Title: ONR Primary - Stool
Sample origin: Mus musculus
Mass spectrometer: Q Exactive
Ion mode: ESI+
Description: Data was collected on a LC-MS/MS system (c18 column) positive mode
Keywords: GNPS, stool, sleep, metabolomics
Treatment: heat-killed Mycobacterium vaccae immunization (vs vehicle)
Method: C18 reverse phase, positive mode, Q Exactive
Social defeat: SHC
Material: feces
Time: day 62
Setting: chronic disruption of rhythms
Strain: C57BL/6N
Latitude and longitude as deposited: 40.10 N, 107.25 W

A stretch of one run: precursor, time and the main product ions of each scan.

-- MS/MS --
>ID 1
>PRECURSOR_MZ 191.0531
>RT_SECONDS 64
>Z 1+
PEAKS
191.0533/1.000
163.0754/0.197
149.0597/0.106
146.0601/0.036
50.9989/0.022

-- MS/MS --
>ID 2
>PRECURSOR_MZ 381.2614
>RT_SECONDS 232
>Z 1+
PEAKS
381.2617/1.000
91.9122/0.107
146.0290/0.075
150.8908/0.061

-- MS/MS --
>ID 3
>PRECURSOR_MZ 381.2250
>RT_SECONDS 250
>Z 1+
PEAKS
381.2224/1.000
149.1324/0.204
68.0180/0.195
334.1275/0.187
56.0617/0.165

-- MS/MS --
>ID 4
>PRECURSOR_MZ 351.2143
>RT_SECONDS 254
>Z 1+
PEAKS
351.2144/1.000
271.0581/0.040
149.8350/0.031

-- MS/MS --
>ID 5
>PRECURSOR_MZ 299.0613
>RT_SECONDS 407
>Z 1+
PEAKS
299.0618/1.000
283.0292/0.103
62.0604/0.057
281.0515/0.056
52.9321/0.030

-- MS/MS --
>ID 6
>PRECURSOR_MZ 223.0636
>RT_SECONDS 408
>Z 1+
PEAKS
223.0644/1.000
165.4166/0.730
122.1558/0.697
220.3128/0.627
122.1221/0.613
61.3228/0.590
113.3320/0.529
73.4285/0.519
59.3990/0.494
56.8537/0.467

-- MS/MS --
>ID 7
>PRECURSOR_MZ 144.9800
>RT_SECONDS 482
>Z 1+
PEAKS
121.9661/1.000
62.9295/0.166
103.9555/0.137

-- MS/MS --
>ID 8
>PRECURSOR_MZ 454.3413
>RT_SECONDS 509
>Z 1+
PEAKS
454.3418/1.000
172.0495/0.182
305.2804/0.135
69.0452/0.025

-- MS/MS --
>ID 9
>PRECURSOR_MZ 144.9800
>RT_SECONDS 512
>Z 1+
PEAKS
121.9661/1.000
62.9295/0.177
103.9555/0.139

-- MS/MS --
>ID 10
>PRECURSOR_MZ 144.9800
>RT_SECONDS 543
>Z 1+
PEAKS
121.9662/1.000
62.9295/0.197
103.9556/0.137

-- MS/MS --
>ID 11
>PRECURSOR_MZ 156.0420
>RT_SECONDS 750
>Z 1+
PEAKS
156.0420/1.000
113.9639/0.532
72.9373/0.349
74.0966/0.337
131.9743/0.308
142.9672/0.131
130.0627/0.107
114.9666/0.095
132.9583/0.095
73.9378/0.068
102.9479/0.067
108.9578/0.067
83.9296/0.061
60.0526/0.049
